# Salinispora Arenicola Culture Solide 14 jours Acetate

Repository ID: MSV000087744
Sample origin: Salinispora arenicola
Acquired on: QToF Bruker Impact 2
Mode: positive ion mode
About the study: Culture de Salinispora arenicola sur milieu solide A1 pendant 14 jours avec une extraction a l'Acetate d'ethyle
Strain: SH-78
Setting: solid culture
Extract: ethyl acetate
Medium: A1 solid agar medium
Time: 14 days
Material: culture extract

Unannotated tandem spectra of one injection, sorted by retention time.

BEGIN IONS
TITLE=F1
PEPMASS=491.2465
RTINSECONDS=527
45.0334 10
55.0538 8
79.0542 8
83.0851 10
89.0592 15
97.1006 8
105.0699 13
107.0855 7
109.0647 12
125.0954 10
133.0861 10
143.1066 8
151.0741 36
165.0906 7
225.1841 8
249.0524 100
250.0554 7
263.0663 12
331.1277 8
349.1409 14
473.2295 16
474.2415 6
END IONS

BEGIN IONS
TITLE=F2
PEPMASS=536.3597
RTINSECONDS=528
45.0331 22
59.0485 17
73.0280 9
85.0643 9
87.0436 26
87.0624 12
89.0598 48
94.0711 8
101.0606 11
102.0677 9
103.0753 15
109.0759 9
129.0911 8
131.0881 12
133.0859 31
147.1012 16
160.1105 9
177.1125 16
191.1274 13
232.1118 60
233.1152 8
536.3564 100
END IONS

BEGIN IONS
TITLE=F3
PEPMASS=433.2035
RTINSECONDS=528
79.0540 10
81.0695 10
83.0856 10
91.0542 10
93.0703 19
95.0855 13
97.0652 9
105.0336 19
105.0702 25
107.0870 14
109.0646 13
121.1013 10
123.0795 8
139.1115 10
149.1323 44
151.0754 48
167.1429 41
232.1132 11
249.0522 100
263.0679 15
277.0838 22
415.1908 9
END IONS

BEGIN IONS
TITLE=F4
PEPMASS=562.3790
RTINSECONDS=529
45.0333 52
59.0488 33
73.0288 16
80.0545 15
87.0439 30
87.0622 31
89.0595 99
94.0705 16
101.0598 21
102.0680 23
103.0751 28
109.0757 24
124.0817 12
129.0918 16
131.0882 27
133.0857 100
138.0960 22
147.1018 31
153.1018 14
160.1096 15
177.1118 32
191.1274 27
END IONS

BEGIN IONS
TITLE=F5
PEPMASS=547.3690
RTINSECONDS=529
45.0335 53
59.0493 34
73.0288 17
80.0549 15
87.0441 23
87.0624 25
89.0598 100
94.0706 14
101.0594 18
102.0676 19
103.0755 28
109.0752 23
116.0831 13
124.0802 11
129.0909 15
131.0884 21
133.0858 81
138.0963 21
147.1013 27
160.1095 14
177.1122 31
191.1270 21
END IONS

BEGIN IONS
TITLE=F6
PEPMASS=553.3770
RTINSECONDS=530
45.0337 75
59.0491 47
73.0283 20
80.0547 18
87.0439 26
87.0627 22
89.0594 100
101.0594 22
102.0678 29
103.0756 25
109.0758 28
116.0833 13
124.0808 19
129.0907 20
131.0890 28
133.0859 78
138.0968 18
146.0944 13
147.1009 27
153.1025 16
177.1122 43
191.1279 24
END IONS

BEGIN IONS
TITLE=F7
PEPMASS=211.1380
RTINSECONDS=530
53.0383 16
55.0546 17
57.0698 12
67.0539 17
69.0710 17
70.0648 42
79.0538 11
81.0695 27
82.0415 19
86.0961 23
91.0540 46
95.0494 26
95.0857 45
97.0282 48
98.0594 23
105.0690 12
109.0651 20
112.0523 24
127.0393 10
140.0458 100
141.0544 17
183.1478 21
END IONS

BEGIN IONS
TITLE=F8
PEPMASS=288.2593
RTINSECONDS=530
55.0542 2
57.0690 6
70.0647 3
71.0852 4
88.0755 55
95.0853 7
105.0705 2
106.0865 100
107.0882 6
160.1193 2
227.2004 22
228.2032 4
270.2408 3
286.2278 5
END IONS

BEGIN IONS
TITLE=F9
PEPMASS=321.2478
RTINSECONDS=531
81.0695 15
91.0546 10
93.0698 12
95.0849 27
105.0698 17
107.0857 34
109.1017 34
119.0861 31
121.1012 22
131.0846 12
135.1189 16
145.1000 11
147.1165 12
159.1166 66
160.1198 12
177.1274 18
195.1380 25
267.2133 16
285.2211 100
286.2229 23
303.2300 29
321.2463 18
END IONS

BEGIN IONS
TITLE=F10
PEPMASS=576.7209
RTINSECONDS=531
45.0334 55
59.0489 34
73.0278 19
80.0543 19
87.0438 23
87.0623 31
89.0597 100
101.0593 18
102.0678 23
103.0753 24
109.0753 23
129.0904 16
131.0880 25
133.0856 96
138.0965 14
146.0936 15
147.1005 34
153.1017 20
160.1102 16
175.1143 14
177.1121 46
191.1265 22
END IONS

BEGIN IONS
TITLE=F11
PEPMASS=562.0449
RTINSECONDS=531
45.0336 68
59.0491 32
73.0280 26
80.0545 20
87.0434 26
87.0625 25
89.0597 100
94.0704 14
101.0602 18
102.0678 19
103.0757 25
109.0761 22
116.0826 14
124.0809 23
131.0892 25
133.0853 91
138.0966 15
147.1009 30
153.1020 16
177.1127 41
191.1279 28
235.1544 14
END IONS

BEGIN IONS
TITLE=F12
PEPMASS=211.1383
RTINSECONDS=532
53.0392 17
69.0701 18
70.0649 45
79.0542 12
82.0420 19
86.0963 19
91.0546 23
95.0479 20
95.0846 48
97.0286 30
98.0598 38
105.0698 12
109.0652 14
109.0998 12
112.0508 17
114.0905 14
138.1276 12
140.0471 100
153.0543 13
169.0750 20
183.1502 19
193.0756 11
END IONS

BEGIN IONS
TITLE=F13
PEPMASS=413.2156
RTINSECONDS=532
67.0543 6
69.0716 7
79.0546 8
81.0701 20
83.0854 28
95.0855 75
96.0897 8
97.1008 6
105.0334 7
105.0696 21
107.0861 7
109.0653 13
109.1013 100
110.1048 11
123.0798 7
123.1172 11
133.0645 8
151.0759 35
152.0783 7
249.0529 82
250.0546 8
267.0628 6
END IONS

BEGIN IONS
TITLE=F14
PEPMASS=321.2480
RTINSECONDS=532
81.0691 13
93.0694 25
95.0849 22
105.0712 17
107.0853 19
109.1009 31
119.0852 37
121.1017 29
122.0593 11
133.1010 20
145.0998 17
149.1329 15
157.1041 11
159.1167 54
171.1154 11
177.1271 17
195.1375 19
267.2096 16
274.1222 13
285.2205 100
286.2268 30
303.2304 20
END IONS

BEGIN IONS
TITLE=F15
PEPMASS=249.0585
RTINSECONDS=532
53.0386 20
77.0387 28
79.0549 54
81.0692 28
91.0537 29
95.0502 14
95.0851 29
98.9851 66
103.0538 23
105.0342 100
105.0692 64
106.0727 13
107.0853 14
109.0652 25
116.0482 24
117.0699 14
133.0648 16
151.0740 32
189.0665 75
190.0666 13
219.0914 16
247.0888 15
END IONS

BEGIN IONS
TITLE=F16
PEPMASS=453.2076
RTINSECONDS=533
83.0862 10
85.0648 8
95.0847 16
97.0999 19
98.9842 55
109.0311 9
109.1010 8
111.1161 12
116.9969 9
147.0859 8
151.0766 10
159.1151 8
169.0834 20
211.1426 11
255.1367 8
269.1239 11
269.1516 10
271.0327 54
285.0559 12
311.1029 8
355.1674 8
453.2051 100
END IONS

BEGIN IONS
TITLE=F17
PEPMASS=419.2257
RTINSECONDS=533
79.0542 11
83.0854 10
91.0541 21
93.0690 17
95.0861 25
97.1021 14
105.0694 34
109.0653 13
109.1012 13
119.0866 14
123.0814 15
133.1026 11
137.0600 21
151.0752 38
161.0940 10
165.0910 38
179.1078 24
249.0524 63
263.0684 100
264.0719 15
277.0849 54
278.0884 10
END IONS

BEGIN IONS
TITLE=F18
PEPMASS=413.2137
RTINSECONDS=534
69.0695 7
79.0537 10
81.0700 16
83.0852 16
93.0693 12
95.0853 92
105.0696 32
107.0873 14
109.0656 12
109.1013 100
110.1055 8
114.0915 17
119.0859 7
123.0808 12
123.1177 19
133.0643 14
151.0762 41
163.1493 9
165.1641 8
249.0529 79
250.0573 8
355.2646 9
END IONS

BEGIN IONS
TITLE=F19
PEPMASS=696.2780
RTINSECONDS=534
87.0448 17
89.0598 48
95.0854 39
103.0746 16
107.0866 34
109.0648 21
123.0807 24
133.0853 46
135.0811 49
147.1011 16
151.0783 18
153.0906 100
177.1126 15
299.0547 36
301.0689 26
390.0977 20
392.1114 22
398.0856 25
408.1082 66
409.1155 35
410.1209 66
618.2332 35
END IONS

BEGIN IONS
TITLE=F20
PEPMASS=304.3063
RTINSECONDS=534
58.0650 11
79.0547 6
81.0683 11
91.0539 100
92.0573 6
94.0453 6
95.0858 10
105.0374 6
105.0702 15
107.0853 10
119.0899 10
133.1027 8
143.0817 6
144.1007 6
149.9614 7
159.1181 6
161.1327 6
212.2385 20
213.2388 10
227.1402 9
258.8244 6
285.1950 8
END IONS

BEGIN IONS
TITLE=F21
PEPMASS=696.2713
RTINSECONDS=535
45.0335 32
89.0600 69
95.0853 41
107.0860 43
109.0656 21
123.0807 22
133.0862 72
135.0807 51
147.1006 25
153.0911 98
177.1114 27
299.0532 30
301.0712 30
392.1153 20
398.0881 31
408.1085 100
409.1095 28
410.1209 74
600.2357 19
618.2324 38
618.2495 38
619.2475 19
END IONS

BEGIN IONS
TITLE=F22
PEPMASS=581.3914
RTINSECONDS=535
45.0335 50
59.0488 31
73.0282 21
87.0440 28
87.0627 27
89.0598 100
94.0704 13
101.0596 28
102.0680 15
103.0758 19
109.0757 26
116.0833 13
124.0809 13
129.0904 16
131.0885 23
133.0860 95
138.0967 18
147.1015 31
153.1016 13
160.1098 14
177.1126 43
191.1276 26
END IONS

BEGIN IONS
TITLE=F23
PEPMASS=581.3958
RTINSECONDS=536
45.0334 50
59.0490 36
73.0285 23
80.0545 10
87.0440 29
87.0620 26
89.0594 100
101.0596 20
102.0677 15
103.0749 24
109.0754 16
116.0827 13
129.0907 12
131.0883 17
133.0855 70
138.0966 18
147.1015 29
160.1107 10
175.1140 11
177.1120 32
191.1277 27
205.1415 11
END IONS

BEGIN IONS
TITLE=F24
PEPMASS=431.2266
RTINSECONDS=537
67.0540 2
79.0538 6
81.0699 10
83.0855 7
91.0538 3
95.0856 28
98.9841 3
105.0332 2
105.0693 15
107.0858 4
109.0660 8
109.1015 28
110.1045 4
123.0800 5
123.1175 5
133.0649 5
151.0748 28
152.0783 3
165.1640 3
249.0518 100
250.0556 10
263.0691 3
END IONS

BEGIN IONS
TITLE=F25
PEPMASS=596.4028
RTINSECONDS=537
45.0335 55
59.0488 40
73.0284 19
80.0545 11
87.0443 26
87.0623 22
89.0598 100
101.0597 20
102.0672 18
103.0753 23
109.0759 20
116.0836 11
124.0809 11
129.0913 15
131.0884 19
133.0858 79
138.0968 14
147.1015 27
153.1016 16
175.1158 11
177.1122 35
191.1282 22
END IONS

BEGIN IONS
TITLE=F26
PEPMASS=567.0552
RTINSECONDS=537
45.0335 58
59.0490 38
73.0284 18
87.0440 26
87.0624 28
89.0596 100
94.0699 13
101.0599 17
102.0672 17
103.0758 30
109.0761 22
124.0813 12
129.0902 13
131.0889 21
133.0857 79
138.0960 16
147.1011 31
153.1012 13
160.1101 14
173.1159 12
177.1130 32
191.1265 23
END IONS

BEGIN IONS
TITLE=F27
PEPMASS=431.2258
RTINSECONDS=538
79.0538 6
81.0697 11
83.0865 9
91.0535 6
95.0850 25
96.0894 3
98.9843 3
105.0697 13
107.0860 5
109.0645 7
109.1012 29
123.0799 4
123.1177 7
133.0644 6
151.0749 34
152.0784 3
165.1639 3
249.0516 100
250.0563 12
263.0655 4
263.0735 3
267.0609 3
END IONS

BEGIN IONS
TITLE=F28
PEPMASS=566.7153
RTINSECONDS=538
45.0334 64
59.0488 35
73.0281 22
80.0541 15
87.0439 26
87.0623 21
89.0599 100
94.0703 13
101.0598 19
102.0675 23
103.0748 29
109.0758 29
116.0831 13
124.0805 15
129.0909 20
131.0894 20
133.0860 89
138.0965 21
147.1014 29
160.1097 15
177.1124 36
191.1284 24
END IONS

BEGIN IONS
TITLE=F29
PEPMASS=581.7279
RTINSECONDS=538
45.0335 65
59.0491 41
73.0283 26
80.0545 14
87.0442 30
87.0623 23
89.0596 100
101.0591 20
102.0673 21
103.0753 30
109.0764 22
116.0839 15
124.0807 15
129.0906 14
131.0889 20
133.0856 82
138.0957 19
147.1017 28
153.1018 17
160.1089 12
177.1119 35
191.1279 21
END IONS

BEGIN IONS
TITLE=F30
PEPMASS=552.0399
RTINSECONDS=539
45.0337 63
59.0492 49
73.0281 21
80.0546 13
87.0444 28
87.0624 22
89.0596 100
94.0706 15
101.0599 12
102.0680 24
103.0754 30
109.0755 31
116.0832 17
117.0908 13
129.0912 22
131.0880 24
133.0859 86
147.1017 27
153.1015 18
160.1092 19
177.1112 38
191.1287 21
END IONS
